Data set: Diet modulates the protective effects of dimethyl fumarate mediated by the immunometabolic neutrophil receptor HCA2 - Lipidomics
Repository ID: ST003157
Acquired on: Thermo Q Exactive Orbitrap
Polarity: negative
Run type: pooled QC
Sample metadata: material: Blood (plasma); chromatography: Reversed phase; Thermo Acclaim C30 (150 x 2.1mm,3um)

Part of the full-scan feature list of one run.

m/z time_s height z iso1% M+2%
1441.795 73 1.5e6 - - -
1397.769 73 1.3e6 1 71 28
1353.744 73 1.2e6 1 63 25
1309.716 73 1.0e6 1 59 -
269.087 77 2.0e6 - - -
313.065 85 2.9e6 1 15 -
335.047 85 1.8e6 - - -
351.012 85 1.8e6 - - -
512.268 85 1.7e6 1 25 -
572.243 85 1.7e6 1 32 29
357.029 85 1.1e6 - - -
582.271 85 1.1e6 - - -
514.284 87 2.5e7 1 30 4
291.083 87 8.9e6 1 9 -
329.030 87 6.1e6 1 13 -
343.994 93 9.5e6 1 11 2
315.127 93 1.5e6 1 16 -
498.289 96 3.9e6 1 29 3
329.233 96 2.2e6 1 19 -
407.280 96 2.1e6 1 31 -
267.160 96 1.2e6 1 11 -
329.046 98 1.9e6 1 11 6
484.268 108 2.2e6 1 25 4
265.148 118 3.2e6 1 13 4
562.315 137 3.9e6 1 31 6
311.168 137 1.5e6 1 20 4
512.299 138 9.4e6 1 26 6
452.278 138 1.8e6 1 27 -
502.294 138 1.4e6 1 29 7
619.289 141 1.4e7 1 29 -
391.285 141 1.3e6 1 26 -
595.289 143 2.1e6 1 25 -
612.330 149 2.9e7 1 34 7
552.309 149 1.9e7 1 31 6
538.314 149 1.8e7 1 29 6
478.293 149 4.8e6 1 25 -
1057.646 149 1.8e6 - - -
327.232 149 1.0e6 1 35 -
524.277 151 4.2e6 1 32 -
1155.661 151 2.9e6 1 46 -
1081.646 151 1.7e6 1 58 -
588.330 155 1.2e8 1 31 6
528.308 155 7.1e7 1 30 5
1131.661 155 1.1e7 1 58 24
303.232 155 4.4e6 1 26 -
1650.992 155 3.3e6 1 104 62
582.282 155 3.2e6 1 27 -
632.356 155 1.6e6 - - -
325.183 155 1.5e6 - - -
656.318 155 1.3e6 - - -
602.345 155 1.1e6 - - -
293.179 155 1.0e6 - - -
1043.610 155 9.6e5 - - -
1694.981 155 9.2e5 1 101 -
1107.661 157 2.8e7 1 62 24
1626.989 157 6.3e6 1 101 47
2146.315 157 2.2e6 - - -
578.345 157 2.1e6 1 36 -
2148.323 157 1.9e6 - - -
633.320 157 1.3e6 - - -
1175.647 157 1.1e6 1 59 -
564.293 157 1.1e6 - - -
564.330 160 2.9e8 1 30 6
504.309 160 1.3e8 1 29 5
1083.661 160 4.9e7 1 60 19
500.277 160 1.1e7 1 35 -
279.232 160 9.1e6 1 30 -
1602.990 160 9.0e6 1 92 43
558.283 160 6.3e6 1 35 -
608.356 160 4.0e6 1 21 -
526.314 160 2.9e6 1 34 -
2122.318 160 2.6e6 1 107 -
1019.610 160 2.0e6 1 77 -
1151.648 162 2.8e6 1 60 -
1671.982 162 1.4e6 - - -
476.277 165 1.2e7 1 28 -
534.283 165 5.8e6 1 31 -
632.317 165 2.3e6 - - -
995.610 165 2.3e6 - - -
571.287 167 2.3e6 1 25 -
621.303 168 1.5e6 1 34 -
552.330 171 1.4e6 - - -
1059.662 174 1.5e6 1 59 -
305.248 174 1.2e6 1 21 -
590.346 176 2.2e7 1 35 6
530.324 176 1.4e7 1 30 6
614.345 176 1.3e7 1 37 8
554.324 176 1.0e7 1 33 6
1109.677 176 2.7e6 - - -
597.304 176 2.0e6 1 30 -
339.199 179 1.2e6 - - -
526.293 183 1.9e6 - - -
584.356 185 4.4e6 1 27 -
1103.649 185 3.3e6 1 48 -
608.317 185 2.2e6 1 34 -
2052.335 185 2.1e6 1 110 70
1598.980 185 2.0e6 1 91 34
2095.308 185 1.5e6 - - -
540.330 188 3.6e8 1 28 5
480.309 188 1.3e8 1 27 4
1035.662 188 7.5e7 1 58 19
1530.992 188 1.8e7 1 73 36
255.233 188 6.0e6 1 19 -
1085.677 188 4.5e6 1 62 -
1557.008 188 4.3e6 1 93 43
2026.321 188 4.3e6 1 129 -
554.345 188 3.2e6 - - -
1581.006 188 9.8e5 1 89 -
1061.678 191 1.6e7 1 65 21
1068.721 191 2.7e6 1 49 27
616.361 191 1.8e6 - - -
947.611 191 1.6e6 1 49 -
556.340 191 1.2e6 - - -
1111.690 191 9.8e5 - - -
452.278 194 1.1e7 1 22 -
510.283 194 6.0e6 1 19 -
1583.022 194 4.4e6 1 75 36
973.625 194 2.3e6 - - -
1129.664 194 1.2e6 1 76 -
288.292 194 9.9e5 - - -
566.345 197 1.9e8 1 31 6
506.324 197 9.1e7 1 28 5
1087.693 197 2.5e7 1 55 18
573.389 197 2.1e7 1 31 6
513.368 197 1.2e7 1 30 -
281.248 197 6.5e6 1 22 -
1094.737 197 4.1e6 1 68 -
1609.038 197 3.8e6 1 99 -
610.371 197 2.3e6 1 36 -
1155.680 197 2.2e6 1 61 -
572.383 197 1.3e6 - - -
580.361 197 1.3e6 - - -
485.337 201 6.2e6 1 24 -
473.281 201 1.4e6 - - -
1006.685 201 1.3e6 - - -
999.641 201 1.1e6 - - -
478.293 203 7.5e6 1 24 -
536.298 203 4.0e6 1 24 -
543.342 203 3.5e6 1 29 -
592.361 209 4.2e6 1 33 7
532.340 209 2.7e6 1 30 6
653.405 209 1.0e6 1 40 -
655.421 212 4.7e6 1 46 9
466.330 215 2.7e6 1 25 5
526.351 215 2.2e6 1 28 -
554.346 217 4.9e6 1 30 5
494.325 217 2.2e6 1 27 5
436.283 217 1.1e6 1 22 -
660.168 220 1.8e6 1 40 11
570.172 220 1.2e6 1 39 8
492.346 223 1.5e6 1 27 -
552.367 223 1.1e6 1 33 -
599.320 226 1.3e7 1 30 7
704.337 231 1.2e6 - - -
1227.699 237 2.4e6 1 52 19
1159.712 239 5.7e6 1 55 23
568.408 239 1.6e6 - - -
1751.060 239 1.4e6 1 87 48
568.362 240 2.7e8 1 30 6
508.340 240 1.5e8 1 29 5
1091.725 240 5.3e7 1 59 20
1615.086 240 1.4e7 1 89 46
283.264 240 1.3e7 1 16 2
2138.443 240 4.9e6 1 129 84
1683.075 240 4.2e6 1 85 47
2206.429 240 2.6e6 1 118 92
582.377 240 2.6e6 1 37 -
612.388 240 2.4e6 1 29 9
2661.793 240 2.0e6 1 171 -
2729.780 240 1.2e6 1 169 -
538.315 243 9.9e6 1 28 -
594.377 243 4.8e6 1 31 6
534.356 243 3.8e6 1 31 -
636.349 243 3.5e6 1 34 6
1117.741 243 1.1e6 1 91 35
480.309 245 1.7e7 1 27 5
1003.673 245 3.5e6 1 51 -
1527.035 245 1.0e6 1 92 -
582.380 263 2.1e6 1 34 6
522.358 263 1.4e6 1 31 5
464.316 263 1.1e6 1 25 -
477.306 279 9.5e5 1 31 4
596.395 290 1.4e6 1 35 7
536.374 290 1.1e6 1 30 6
465.304 302 9.8e7 1 32 3
953.599 302 5.2e6 1 59 25
533.292 302 4.7e6 1 31 3
1021.587 302 1.8e6 1 75 33
931.617 302 1.7e6 1 62 27
601.280 302 1.6e6 1 38 4
1089.574 302 1.1e6 1 61 27
1441.891 302 1.0e6 - - -
669.267 302 9.9e5 1 35 8
550.282 303 1.4e6 1 32 -
577.318 303 9.8e5 1 29 -
915.601 313 5.6e6 1 57 20
913.586 313 1.2e6 1 63 -
951.578 313 1.1e6 1 63 42
961.607 315 1.3e6 1 69 23
479.321 319 2.3e6 1 30 4
605.407 343 3.2e6 1 43 -
691.504 343 3.2e6 1 48 11
493.336 343 2.0e6 1 33 -
762.536 343 1.4e6 1 69 16
804.507 345 4.9e6 1 45 15
631.483 345 2.3e6 1 29 5
872.495 345 1.4e6 1 49 -
940.483 345 1.2e6 1 63 -
736.520 348 5.3e7 1 51 13
694.468 348 1.4e6 1 50 -
1342.749 351 1.2e6 1 56 -
409.311 351 9.6e5 1 33 -
560.436 367 1.1e6 1 34 4
604.463 377 1.5e6 1 36 6
574.452 392 8.7e6 1 36 6
618.478 403 1.7e6 1 38 8
719.535 415 9.2e6 1 43 10
659.514 415 4.7e6 1 42 9
822.530 415 1.9e6 1 52 -
787.522 415 1.4e6 1 55 -
855.508 415 1.0e6 1 48 -
764.550 421 1.2e7 1 50 14
832.538 421 1.0e6 1 53 17
722.498 422 6.2e6 1 41 11
1370.778 425 1.6e7 1 72 30
848.545 425 5.3e6 1 50 -
898.561 425 5.0e6 1 56 14
662.477 425 2.0e6 1 45 9
1438.766 425 1.9e6 1 76 37
857.519 425 1.2e6 1 53 19
618.477 428 1.7e6 1 32 8
745.551 429 1.6e7 1 44 11
685.529 429 6.0e6 1 43 11
813.538 429 1.9e6 - - -
881.524 429 1.4e6 1 47 16
748.514 432 3.3e6 1 45 10
798.530 438 6.9e6 1 47 13
738.509 438 9.8e5 1 39 -
874.561 445 1.7e7 1 53 17
588.467 445 4.5e6 1 36 6
942.548 445 1.8e6 1 55 17
764.524 445 1.7e6 1 48 12
892.532 445 1.3e6 1 45 -
652.456 445 1.3e6 1 38 8
814.541 445 1.2e6 1 51 16
1010.536 445 9.4e5 1 61 18
824.545 448 1.4e7 1 49 -
774.530 451 1.9e7 1 47 12
881.519 451 4.1e6 1 51 -
714.508 451 3.3e6 1 43 11
842.517 451 1.6e6 1 45 -
1472.826 455 1.5e6 1 80 43
936.520 458 1.2e6 1 62 17
765.576 458 1.1e6 1 50 -
800.545 460 3.2e7 1 49 13
733.550 460 8.3e6 1 45 11
740.524 460 4.5e6 1 44 11
673.529 460 3.6e6 1 42 11
868.532 460 2.2e6 1 60 17
836.545 460 1.2e6 1 52 -
850.561 464 6.9e7 1 52 15
790.540 464 6.0e6 1 49 15
918.548 464 4.9e6 1 50 16
986.535 464 2.2e6 1 51 19
1656.122 464 1.9e6 1 95 54
1606.104 464 1.7e6 1 104 -
807.503 464 1.7e6 1 50 16
736.491 464 1.2e6 1 48 -
1724.109 464 1.1e6 1 90 -
1674.093 464 1.0e6 1 100 -
1054.523 464 1.0e6 1 50 -
732.563 468 5.0e6 - - -
778.569 468 2.3e6 1 45 -
763.561 472 2.5e6 1 40 -
1663.080 472 1.1e6 1 107 -
857.519 474 8.4e7 1 49 15
925.506 474 5.1e6 1 53 18
1639.079 474 2.6e6 1 87 48
993.494 474 1.7e6 1 59 -
1717.047 474 1.3e6 - - -
1707.065 474 1.2e6 1 99 64
826.561 478 9.4e7 1 50 14
766.540 478 1.0e7 1 49 10
1608.119 478 3.4e6 1 92 50
883.535 481 3.6e7 1 51 15
894.548 481 4.8e6 1 54 16
900.577 481 3.6e6 1 57 17
951.522 481 2.1e6 1 50 16
1665.094 481 1.9e6 1 94 42
962.536 481 1.8e6 1 62 20
1676.108 481 1.5e6 1 100 57
833.519 485 2.5e7 1 47 13
812.546 485 2.5e6 1 54 -
762.507 485 1.6e6 - - -
901.508 487 1.9e6 1 48 -
716.569 487 1.7e6 1 46 -
762.574 487 1.3e6 - - -
1474.843 491 3.6e6 1 76 38
859.535 495 9.5e6 1 50 16
820.515 495 5.6e6 1 51 15
838.561 495 1.5e6 1 53 -
936.521 495 9.9e5 1 52 -
927.524 495 9.5e5 1 52 -
800.546 498 2.3e7 1 48 14
1175.776 498 1.1e7 1 79 32
788.546 498 7.3e6 1 50 -
1173.762 498 3.0e6 1 80 -
738.509 498 2.2e6 1 43 -
868.533 498 1.9e6 1 49 15
728.524 498 1.1e6 1 47 -
986.535 501 1.7e6 1 61 25
849.614 501 1.6e6 - - -
846.530 501 1.2e6 1 57 -
918.548 505 6.3e6 1 54 20
1724.107 505 2.6e6 1 108 61
814.561 505 2.4e6 - - -
2464.681 505 1.6e6 - - -
1606.103 505 1.3e6 1 93 -
2530.657 505 1.1e6 1 78 48
850.561 508 2.7e8 1 53 17
747.566 508 1.3e8 1 46 11
687.545 508 4.5e7 1 42 10
790.539 508 2.6e7 1 50 15
1656.121 508 1.5e7 1 104 61
1553.125 508 1.5e7 1 96 50
1450.131 508 4.1e6 1 95 43
815.556 508 3.2e6 - - -
2358.676 508 2.8e6 1 149 -
864.576 508 2.7e6 1 62 22
1621.112 508 2.4e6 1 99 53
829.568 508 2.2e6 1 33 -
2461.670 508 1.8e6 1 148 -
894.587 508 1.4e6 1 73 -
761.584 508 1.1e6 1 39 -
2426.664 508 9.7e5 1 149 -
1682.136 512 3.3e6 1 102 57
714.553 512 1.7e6 1 51 -
1579.142 512 1.6e6 1 106 47
850.628 512 1.0e6 - - -
876.577 516 5.1e7 1 54 17
750.529 516 1.3e7 1 44 11
816.556 516 4.2e6 1 45 11
690.508 516 2.9e6 1 41 11
944.564 516 1.9e6 1 54 16
1589.197 516 1.2e6 - - -
782.639 520 3.7e7 1 45 12
796.514 520 9.6e6 1 48 13
722.617 520 9.1e6 1 42 -
753.542 520 3.8e6 1 41 12
781.632 520 1.5e6 - - -
885.549 520 1.3e6 1 50 -
851.631 520 1.0e6 - - -
822.530 523 7.1e6 1 47 -
1398.810 523 2.7e6 1 78 34
844.532 523 2.1e6 - - -
836.582 523 1.9e6 1 48 -
776.546 526 6.7e7 1 46 13
716.524 526 1.2e7 1 45 12
871.534 526 4.1e6 1 52 16
773.582 526 3.7e6 1 45 14
627.500 526 1.8e6 - - -
1626.091 526 1.5e6 1 87 -
713.560 526 1.2e6 1 43 -
1564.198 526 1.1e6 - - -
762.508 530 1.7e7 1 48 13
894.548 530 8.1e6 1 54 -
1558.104 530 7.6e6 1 87 -
1676.108 530 4.8e6 1 84 42
826.496 530 2.4e6 1 60 -
1545.071 530 2.0e6 1 52 20
2339.656 530 1.9e6 1 141 -
902.592 530 1.2e6 1 57 -
826.561 533 6.3e8 1 50 14
766.540 533 7.7e7 1 46 12
1608.120 533 6.4e7 1 100 54
2389.672 533 1.0e7 1 149 -
840.575 533 6.8e6 1 48 13
870.587 533 3.2e6 1 48 -
772.514 533 3.0e6 1 47 -
2366.674 533 1.5e6 - - -
816.532 533 1.5e6 1 44 41
2457.658 533 1.4e6 1 152 -
2304.664 533 1.2e6 - - -
740.547 536 3.5e7 1 42 -
1634.135 536 1.8e7 1 92 47
698.558 536 5.7e6 1 36 -
2415.686 536 3.7e6 1 121 -
788.524 536 3.2e6 1 53 -
739.541 536 2.6e6 - - -
852.576 540 1.7e8 1 52 16
792.556 540 1.4e7 1 53 -
1660.153 540 5.0e6 1 102 52
920.564 540 3.0e6 1 57 -
866.591 540 1.9e6 1 43 -
1611.134 544 1.4e7 - - -
1584.121 544 1.1e7 1 98 -
2367.686 544 3.8e6 1 124 -
2341.671 544 2.5e6 1 161 -
849.612 544 1.7e6 - - -
802.562 547 8.3e8 1 48 13
